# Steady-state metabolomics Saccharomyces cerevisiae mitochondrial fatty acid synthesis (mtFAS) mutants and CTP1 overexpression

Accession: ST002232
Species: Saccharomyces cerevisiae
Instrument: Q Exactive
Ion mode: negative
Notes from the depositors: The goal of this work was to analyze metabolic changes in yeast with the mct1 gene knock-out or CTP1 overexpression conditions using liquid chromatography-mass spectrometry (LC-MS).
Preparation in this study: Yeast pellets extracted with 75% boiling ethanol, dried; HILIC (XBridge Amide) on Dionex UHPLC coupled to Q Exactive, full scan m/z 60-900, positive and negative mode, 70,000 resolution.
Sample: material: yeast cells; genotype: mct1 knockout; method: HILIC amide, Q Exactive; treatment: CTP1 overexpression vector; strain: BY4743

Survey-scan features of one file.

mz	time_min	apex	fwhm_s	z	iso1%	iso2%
188.093	6.68	8.0e6	1	-	-	-
134.895	6.68	5.3e6	2	-	-	-
111.020	6.68	4.6e6	1	-	-	-
218.103	6.71	8.4e6	2	-	-	-
164.072	6.72	3.8e6	1	-	-	-
218.103	6.74	5.0e6	2	1	11	-
134.895	6.75	6.1e6	2	-	-	-
188.093	6.75	4.5e6	2	-	-	-
116.929	6.75	3.7e6	2	-	-	-
160.062	6.76	9.7e6	1	-	-	-
160.062	6.78	1.1e7	1	1	7	-
157.062	6.78	3.9e6	2	-	-	-
188.093	6.79	3.9e6	4	-	-	-
323.117	6.79	3.7e6	1	1	15	-
116.036	6.81	1.1e7	1	-	-	-
74.025	6.81	7.9e6	1	-	-	-
111.020	6.81	6.8e6	1	-	-	-
157.062	6.81	6.1e6	1	1	11	-
155.010	6.81	3.8e6	2	1	6	6
192.067	6.81	3.9e6	1	-	-	-
116.929	6.81	3.5e6	3	-	-	-
116.051	6.82	9.7e6	2	-	-	-
159.093	6.82	5.4e6	2	-	-	-
111.020	6.84	4.3e6	2	-	-	-
219.077	6.85	6.0e6	3	1	14	-
83.025	6.85	5.2e6	1	-	-	-
91.030	6.85	4.7e6	1	-	-	-
132.057	6.85	3.8e6	1	-	-	-
180.067	6.85	3.5e6	2	-	-	-
445.128	6.85	3.6e6	1	1	21	-
155.010	6.85	5.1e6	1	-	-	-
74.025	6.85	4.5e6	2	-	-	-
315.058	6.86	6.9e6	1	-	-	-
114.020	6.86	6.6e6	2	-	-	-
192.067	6.86	4.5e6	3	1	11	-
238.940	6.86	1.3e7	1	-	-	-
194.950	6.86	6.8e6	2	-	-	-
116.051	6.87	1.6e7	3	1	8	-
231.077	6.87	5.4e6	3	-	-	-
353.014	6.87	5.1e6	3	-	-	-
424.081	6.87	3.5e6	2	1	21	35
103.056	6.88	1.6e7	1	-	-	-
159.093	6.88	9.9e6	3	1	11	-
142.066	6.88	5.4e6	2	-	-	-
111.020	6.89	1.2e7	2	-	-	-
113.031	6.89	4.3e6	1	-	-	-
131.091	6.90	1.4e7	2	-	-	-
116.051	6.92	8.9e6	3	-	-	-
353.014	6.92	7.6e6	2	-	-	-
159.093	6.92	5.6e6	2	-	-	-
417.035	6.92	5.2e6	2	-	-	-
378.024	6.92	3.9e6	2	-	-	-
148.049	6.92	3.7e6	2	-	-	-
111.020	6.92	1.7e7	1	1	5	4
158.023	6.92	9.4e6	2	-	-	-
155.010	6.92	8.0e6	3	1	6	21
158.082	6.92	7.1e6	2	-	-	-
96.009	6.92	6.5e6	3	-	-	-
114.033	6.92	5.5e6	3	-	-	-
142.066	6.93	3.5e6	2	-	-	-
147.045	6.95	1.9e7	3	1	10	-
83.025	6.96	4.6e6	1	-	-	-
91.030	6.98	7.6e6	2	-	-	-
132.057	6.98	5.8e6	2	-	-	-
148.052	6.98	5.3e6	1	-	-	-
120.057	6.98	4.8e6	2	-	-	-
98.025	6.98	4.1e6	2	-	-	-
146.082	6.98	3.8e6	2	-	-	-
134.036	6.98	3.5e6	1	-	-	-
145.052	6.98	3.5e6	2	-	-	-
122.036	6.98	3.4e6	1	-	-	-
158.082	6.98	1.6e7	2	-	-	-
114.020	6.99	1.9e7	2	-	-	-
298.962	6.99	1.8e7	1	1	11	-
238.940	6.99	1.5e7	1	-	-	-
194.950	6.99	7.5e6	1	-	-	-
131.085	6.99	4.4e6	4	-	-	-
83.025	7.01	4.8e6	1	-	-	-
91.030	7.01	3.6e6	1	-	-	-
128.039	7.02	2.0e7	2	1	6	-
134.895	7.02	1.5e7	2	-	-	-
194.950	7.02	1.3e7	2	-	-	-
315.049	7.02	1.0e7	2	1	7	41
209.950	7.02	9.2e6	2	-	-	-
386.977	7.02	9.1e6	2	-	-	-
116.929	7.02	8.1e6	2	-	-	-
153.031	7.02	7.9e6	2	-	-	-
131.095	7.02	7.8e6	3	-	-	-
257.950	7.02	7.6e6	2	-	-	-
247.093	7.02	7.4e6	2	-	-	-
136.892	7.02	5.7e6	2	-	-	-
262.039	7.02	5.0e6	2	-	-	-
335.091	7.02	4.3e6	2	-	-	-
244.065	7.02	3.6e6	2	-	-	-
344.039	7.02	3.5e6	2	-	-	-
127.077	7.02	3.5e6	2	-	-	-
114.020	7.03	7.7e6	2	-	-	-
115.921	7.03	7.4e6	2	-	-	-
155.010	7.03	5.2e6	2	-	-	-
100.934	7.03	4.1e6	3	-	-	-
171.067	7.04	3.6e6	3	-	-	-
132.092	7.05	6.3e6	2	1	9	-
203.082	7.07	1.6e7	1	-	-	-
157.025	7.07	1.1e7	1	-	-	-
111.020	7.07	1.0e7	1	-	-	-
153.031	7.07	3.5e6	1	-	-	-
130.083	7.10	1.1e7	2	-	-	-
203.082	7.10	1.0e7	1	-	-	-
130.082	7.10	1.0e7	1	-	-	-
132.092	7.10	4.4e6	1	1	8	-
111.020	7.10	2.1e7	1	-	-	-
116.929	7.10	7.3e6	1	-	-	-
115.921	7.10	5.2e6	1	-	-	-
155.010	7.10	3.7e6	1	-	-	-
83.025	7.12	5.9e6	1	-	-	-
91.030	7.12	5.2e6	1	-	-	-
148.052	7.12	3.7e6	2	-	-	-
122.036	7.12	3.7e6	2	-	-	-
134.036	7.12	3.5e6	2	-	-	-
158.082	7.12	2.1e7	1	1	8	-
113.036	7.12	1.6e7	1	-	-	-
157.025	7.12	1.4e7	1	-	-	-
111.020	7.12	8.1e6	1	-	-	-
203.082	7.12	6.9e6	1	-	-	-
85.004	7.12	4.3e6	3	-	-	-
164.072	7.15	1.4e7	2	1	10	-
113.036	7.15	1.3e7	2	-	-	-
158.082	7.15	1.2e7	2	1	9	-
111.020	7.15	7.4e6	2	-	-	-
203.083	7.15	5.9e6	2	-	-	-
85.004	7.15	4.0e6	3	-	-	-
157.026	7.16	1.3e7	1	1	7	8
134.895	7.16	7.0e6	1	-	-	-
227.961	7.16	4.8e6	1	-	-	-
91.030	7.17	9.9e6	1	-	-	-
83.025	7.17	9.6e6	1	-	-	-
132.057	7.17	7.1e6	1	1	8	4
148.052	7.17	6.4e6	2	1	7	-
134.036	7.17	6.1e6	1	1	7	-
122.036	7.17	5.9e6	1	-	-	-
145.052	7.17	5.2e6	2	-	-	-
136.052	7.17	5.2e6	2	-	-	-
120.057	7.17	5.0e6	2	-	-	-
124.052	7.17	4.6e6	2	-	-	-
98.025	7.17	4.3e6	2	-	-	-
107.037	7.17	4.3e6	1	-	-	-
157.052	7.17	4.0e6	2	-	-	-
171.068	7.17	4.0e6	1	-	-	-
107.025	7.17	4.0e6	2	-	-	-
92.026	7.17	3.8e6	1	-	-	-
105.046	7.17	3.8e6	1	-	-	-
95.025	7.17	3.6e6	1	-	-	-
282.084	7.20	6.9e6	5	1	9	-
113.036	7.22	2.1e7	1	1	5	3
164.072	7.22	1.4e7	1	-	-	-
157.026	7.22	1.3e7	1	-	-	-
158.082	7.22	1.2e7	1	-	-	-
111.020	7.22	8.8e6	1	1	4	10
134.895	7.22	8.2e6	2	-	-	-
98.025	7.22	5.4e6	1	-	-	-
203.083	7.22	4.7e6	1	-	-	-
116.929	7.22	4.2e6	1	-	-	-
227.960	7.22	3.5e6	2	-	-	-
83.025	7.22	9.7e6	1	-	-	-
91.030	7.22	7.5e6	1	1	6	-
122.036	7.22	4.9e6	2	-	-	-
134.036	7.22	4.9e6	1	-	-	-
132.057	7.22	4.8e6	2	-	-	-
136.052	7.22	3.9e6	2	-	-	-
124.052	7.22	3.7e6	1	-	-	-
107.025	7.22	3.7e6	1	-	-	-
95.025	7.22	3.6e6	2	-	-	-
83.025	7.26	4.4e6	1	-	-	-
91.030	7.26	4.1e6	1	-	-	-
111.020	7.26	5.5e6	1	-	-	-
116.929	7.27	5.7e6	1	-	-	-
136.892	7.27	9.5e6	1	-	-	-
164.072	7.27	8.5e6	2	1	12	-
209.950	7.27	4.5e6	1	-	-	-
85.004	7.27	4.5e6	2	-	-	-
256.951	7.27	4.5e6	2	-	-	-
135.895	7.27	3.6e6	1	-	-	-
282.084	7.29	5.7e6	3	1	11	-
134.895	7.29	1.5e7	1	-	-	-
227.960	7.29	1.1e7	1	-	-	-
136.892	7.29	4.8e6	2	-	-	-
157.026	7.31	1.8e7	1	1	6	4
158.082	7.31	1.0e7	1	1	7	-
111.020	7.31	4.3e6	2	-	-	-
83.025	7.32	9.0e6	1	-	-	-
91.030	7.32	8.4e6	1	-	-	-
132.057	7.32	7.4e6	1	-	-	-
148.052	7.32	5.8e6	1	-	-	-
134.036	7.32	4.8e6	2	-	-	-
120.057	7.32	4.3e6	1	-	-	-
122.036	7.32	4.2e6	1	-	-	-
124.052	7.32	4.1e6	1	-	-	-
136.052	7.32	4.1e6	2	-	-	-
157.052	7.32	3.7e6	2	-	-	-
107.037	7.32	3.6e6	2	-	-	-
